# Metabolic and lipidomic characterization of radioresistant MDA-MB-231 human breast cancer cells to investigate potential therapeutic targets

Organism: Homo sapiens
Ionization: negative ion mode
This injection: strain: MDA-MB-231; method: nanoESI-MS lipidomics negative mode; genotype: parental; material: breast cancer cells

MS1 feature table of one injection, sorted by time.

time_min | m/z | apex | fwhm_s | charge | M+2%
0.68 | 623.3 | 2.7e3 | 8 | - | -
0.68 | 749.6 | 2.5e3 | 7 | - | -
0.68 | 1063.4 | 2.5e3 | 7 | - | -
0.68 | 817.5 | 2.3e3 | 3 | - | -
0.68 | 549.4 | 2.3e3 | 1 | - | -
0.68 | 582.3 | 5.7e3 | 5 | - | -
0.68 | 590.0 | 4.1e3 | 7 | - | -
0.68 | 591.9 | 3.8e3 | 3 | - | -
0.68 | 621.0 | 2.4e3 | 7 | - | -
0.68 | 1085.3 | 2.3e3 | 1 | 1 | -
0.68 | 774.5 | 2.2e3 | 2 | - | -
0.68 | 784.9 | 4.2e3 | 6 | - | -
0.68 | 578.8 | 3.3e3 | 5 | - | -
0.68 | 550.4 | 2.6e3 | 1 | - | -
0.68 | 642.2 | 2.3e3 | 6 | - | -
0.68 | 613.4 | 4.4e3 | 7 | - | -
0.68 | 576.2 | 3.9e3 | 7 | - | -
0.68 | 836.5 | 3.8e3 | 5 | - | -
0.68 | 810.4 | 3.7e3 | 9 | - | -
0.68 | 757.7 | 3.0e3 | 1 | - | -
0.68 | 1068.4 | 2.4e3 | 22 | - | -
0.68 | 1068.0 | 2.1e3 | 3 | - | -
0.68 | 627.3 | 2.1e3 | 7 | - | -
0.68 | 633.0 | 3.1e3 | 2 | - | -
0.69 | 612.2 | 4.8e3 | 6 | - | -
0.69 | 557.0 | 4.2e3 | 4 | - | -
0.69 | 818.4 | 4.1e3 | 6 | - | -
0.69 | 577.8 | 3.6e3 | 2 | - | -
0.69 | 599.8 | 3.3e3 | 1 | - | -
0.69 | 1066.6 | 2.8e3 | 5 | - | -
0.69 | 838.5 | 2.3e3 | 8 | - | -
0.69 | 575.3 | 2.1e3 | 7 | - | -
0.69 | 886.6 | 5.7e3 | 6 | - | -
0.69 | 534.3 | 4.3e3 | 4 | - | -
0.69 | 549.2 | 3.0e3 | 9 | - | -
0.69 | 836.1 | 2.8e3 | 3 | - | -
0.69 | 577.4 | 2.6e3 | 3 | - | -
0.69 | 626.1 | 2.5e3 | 5 | - | -
0.69 | 750.6 | 2.5e3 | 5 | - | -
0.69 | 1064.9 | 2.4e3 | 5 | - | -
0.69 | 1062.8 | 2.3e3 | 8 | - | -
0.69 | 807.0 | 3.4e3 | 2 | - | -
0.69 | 805.5 | 3.1e3 | 8 | - | -
0.69 | 596.8 | 2.7e3 | 1 | - | -
0.69 | 766.6 | 2.1e3 | 7 | - | -
0.69 | 807.3 | 5.1e3 | 8 | - | -
0.69 | 567.9 | 3.9e3 | 1 | - | -
0.69 | 1040.6 | 2.6e3 | 8 | - | -
0.69 | 791.5 | 2.4e3 | 6 | - | -
0.69 | 662.4 | 2.2e3 | 1 | - | -
0.70 | 633.4 | 2.5e3 | 2 | - | -
0.70 | 618.6 | 2.3e3 | 6 | - | -
0.70 | 582.4 | 5.3e3 | 1 | - | -
0.70 | 588.0 | 5.1e3 | 9 | - | -
0.70 | 833.4 | 3.7e3 | 1 | - | -
0.70 | 591.7 | 3.5e3 | 2 | - | -
0.70 | 614.5 | 3.3e3 | 1 | - | -
0.70 | 591.5 | 3.1e3 | 4 | - | -
0.70 | 600.0 | 2.8e3 | 10 | - | -
0.70 | 832.2 | 2.4e3 | 6 | - | -
0.70 | 581.0 | 3.2e3 | 9 | - | -
0.70 | 617.0 | 3.2e3 | 10 | - | -
0.70 | 510.3 | 3.0e3 | 2 | - | -
0.70 | 776.5 | 2.7e3 | 2 | 1 | -
0.70 | 1066.2 | 2.4e3 | 14 | - | -
0.70 | 813.8 | 2.1e3 | 1 | - | -
0.70 | 835.6 | 5.0e3 | 6 | - | -
0.70 | 592.3 | 4.3e3 | 3 | - | -
0.70 | 639.3 | 2.5e3 | 9 | - | -
0.70 | 631.4 | 2.2e3 | 8 | - | -
0.70 | 614.0 | 3.6e3 | 13 | - | -
0.70 | 595.8 | 3.0e3 | 3 | - | -
0.70 | 549.8 | 2.8e3 | 4 | - | -
0.70 | 633.0 | 2.6e3 | 1 | - | -
0.70 | 508.0 | 2.1e3 | 3 | - | -
0.71 | 789.2 | 4.7e3 | 8 | - | -
0.71 | 748.5 | 4.3e3 | 6 | - | -
0.71 | 557.0 | 4.3e3 | 6 | - | -
0.71 | 861.6 | 3.8e3 | 9 | - | -
0.71 | 579.1 | 3.4e3 | 19 | - | -
0.71 | 889.6 | 3.0e3 | 5 | - | -
0.71 | 548.1 | 2.3e3 | 7 | - | -
0.71 | 559.4 | 5.0e3 | 4 | - | -
0.71 | 591.2 | 4.5e3 | 7 | - | -
0.71 | 569.2 | 2.8e3 | 6 | - | -
0.71 | 844.1 | 2.6e3 | 2 | - | -
0.71 | 806.7 | 3.5e3 | 8 | - | -
0.71 | 1040.6 | 3.1e3 | 12 | - | -
0.71 | 551.1 | 2.9e3 | 8 | - | -
0.71 | 762.3 | 2.7e3 | 7 | 1 | -
0.71 | 507.2 | 2.5e3 | 6 | - | -
0.71 | 1041.9 | 2.4e3 | 4 | - | -
0.71 | 1040.3 | 2.3e3 | 1 | - | -
0.71 | 1064.0 | 2.2e3 | 3 | - | -
0.71 | 790.4 | 3.9e3 | 4 | - | -
0.71 | 581.3 | 2.6e3 | 8 | - | -
0.71 | 816.5 | 2.5e3 | 9 | 1 | -
0.71 | 819.2 | 2.4e3 | 6 | - | -
0.71 | 647.4 | 2.2e3 | 1 | - | -
0.71 | 789.4 | 4.7e3 | 7 | - | -
0.71 | 558.1 | 4.0e3 | 4 | - | -
0.71 | 746.5 | 2.8e3 | 4 | - | -
0.71 | 812.5 | 2.5e3 | 5 | - | -
0.71 | 774.5 | 2.4e3 | 7 | - | -
0.72 | 560.0 | 3.8e3 | 14 | - | -
0.72 | 588.9 | 3.8e3 | 8 | - | -
0.72 | 634.0 | 2.8e3 | 1 | - | -
0.72 | 886.2 | 2.4e3 | 1 | - | -
0.72 | 733.6 | 2.1e3 | 2 | - | -
0.72 | 608.4 | 4.6e3 | 1 | - | -
0.72 | 538.7 | 4.0e3 | 2 | - | -
0.72 | 722.6 | 2.4e3 | 6 | 1 | -
0.72 | 838.5 | 2.3e3 | 3 | - | -
0.72 | 641.0 | 2.2e3 | 4 | - | -
0.72 | 557.4 | 3.5e3 | 2 | - | -
0.72 | 624.2 | 2.9e3 | 5 | - | -
0.72 | 512.1 | 2.6e3 | 10 | - | -
0.72 | 863.6 | 5.0e3 | 5 | - | -
0.72 | 819.5 | 2.7e3 | 6 | - | -
0.72 | 634.1 | 2.5e3 | 6 | - | -
0.72 | 804.6 | 2.1e3 | 7 | - | -
0.72 | 1068.6 | 2.1e3 | 14 | - | -
0.73 | 1040.6 | 3.2e3 | 11 | - | -
0.73 | 597.4 | 3.2e3 | 3 | - | -
0.73 | 1012.6 | 3.0e3 | 4 | 1 | -
0.73 | 509.9 | 2.8e3 | 3 | - | -
0.73 | 806.7 | 2.6e3 | 2 | - | -
0.73 | 831.0 | 2.5e3 | 8 | - | -
0.73 | 605.8 | 2.2e3 | 3 | - | -
0.73 | 568.5 | 4.2e3 | 1 | - | -
0.73 | 809.2 | 3.9e3 | 12 | - | -
0.73 | 533.2 | 2.9e3 | 10 | - | -
0.73 | 777.6 | 2.1e3 | 2 | 1 | -
0.73 | 511.0 | 5.0e3 | 4 | - | -
0.73 | 596.0 | 4.7e3 | 1 | - | -
0.73 | 567.1 | 4.4e3 | 11 | - | -
0.73 | 888.6 | 4.0e3 | 5 | - | -
0.73 | 576.1 | 3.7e3 | 4 | - | -
0.73 | 539.7 | 3.5e3 | 4 | - | -
0.73 | 598.1 | 3.1e3 | 11 | - | -
0.73 | 640.1 | 2.8e3 | 6 | - | -
0.73 | 614.5 | 2.6e3 | 3 | - | -
0.73 | 1067.3 | 2.5e3 | 3 | - | -
0.73 | 1038.0 | 2.5e3 | 10 | - | -
0.73 | 623.1 | 2.2e3 | 10 | - | -
0.73 | 862.8 | 2.1e3 | 2 | - | -
0.73 | 595.1 | 5.6e3 | 7 | - | -
0.73 | 596.2 | 5.3e3 | 9 | - | -
0.73 | 836.5 | 4.6e3 | 6 | - | -
0.73 | 806.9 | 3.7e3 | 7 | - | -
0.73 | 750.7 | 2.8e3 | 3 | - | -
0.73 | 641.2 | 2.5e3 | 11 | - | -
0.73 | 1065.7 | 2.4e3 | 8 | - | -
0.73 | 640.4 | 2.4e3 | 2 | - | -
0.73 | 834.8 | 3.0e3 | 5 | - | -
0.73 | 805.6 | 3.0e3 | 12 | - | -
0.73 | 791.6 | 2.7e3 | 4 | 1 | -
0.73 | 622.4 | 2.2e3 | 6 | - | -
0.74 | 760.9 | 4.4e3 | 2 | - | -
0.74 | 576.2 | 4.2e3 | 4 | - | -
0.74 | 558.0 | 3.7e3 | 8 | - | -
0.74 | 831.7 | 3.0e3 | 15 | - | -
0.74 | 597.9 | 2.8e3 | 6 | - | -
0.74 | 615.0 | 2.3e3 | 2 | - | -
0.74 | 575.5 | 2.3e3 | 3 | - | -
0.74 | 1013.8 | 2.2e3 | 5 | - | -
0.74 | 636.8 | 2.1e3 | 9 | - | -
0.74 | 835.1 | 2.5e3 | 7 | - | -
0.74 | 838.5 | 2.5e3 | 5 | - | -
0.74 | 631.2 | 2.4e3 | 3 | - | -
0.74 | 552.7 | 2.2e3 | 1 | - | -
0.74 | 808.4 | 4.2e3 | 1 | - | -
0.74 | 624.0 | 2.3e3 | 6 | - | -
0.74 | 557.0 | 4.7e3 | 9 | - | -
0.74 | 718.6 | 4.5e3 | 5 | - | -
0.74 | 776.7 | 3.0e3 | 2 | - | -
0.74 | 608.4 | 5.2e3 | 3 | - | -
0.74 | 785.0 | 4.4e3 | 8 | - | -
0.74 | 606.9 | 4.2e3 | 5 | - | -
0.74 | 776.6 | 3.5e3 | 6 | - | -
0.74 | 633.1 | 2.7e3 | 2 | - | -
0.74 | 804.5 | 2.2e3 | 6 | - | -
0.74 | 1067.9 | 2.1e3 | 3 | - | -
0.75 | 759.6 | 5.2e3 | 4 | - | -
0.75 | 612.7 | 4.2e3 | 4 | - | -
0.75 | 593.2 | 3.3e3 | 7 | - | -
0.75 | 886.3 | 2.4e3 | 1 | - | -
0.75 | 820.4 | 2.2e3 | 5 | - | -
0.75 | 588.3 | 3.8e3 | 4 | - | -
0.75 | 540.3 | 3.2e3 | 5 | - | -
0.75 | 775.7 | 2.6e3 | 1 | - | -
0.75 | 553.1 | 2.2e3 | 6 | - | -
0.75 | 484.2 | 2.1e3 | 6 | - | -
0.75 | 620.2 | 2.1e3 | 5 | - | -
0.75 | 758.2 | 4.4e3 | 12 | - | -
0.75 | 888.7 | 3.9e3 | 3 | 1 | -
0.75 | 619.0 | 2.8e3 | 4 | - | -
0.75 | 549.3 | 2.7e3 | 3 | - | -
0.75 | 1066.8 | 2.6e3 | 5 | - | -
0.75 | 507.4 | 2.4e3 | 4 | - | -
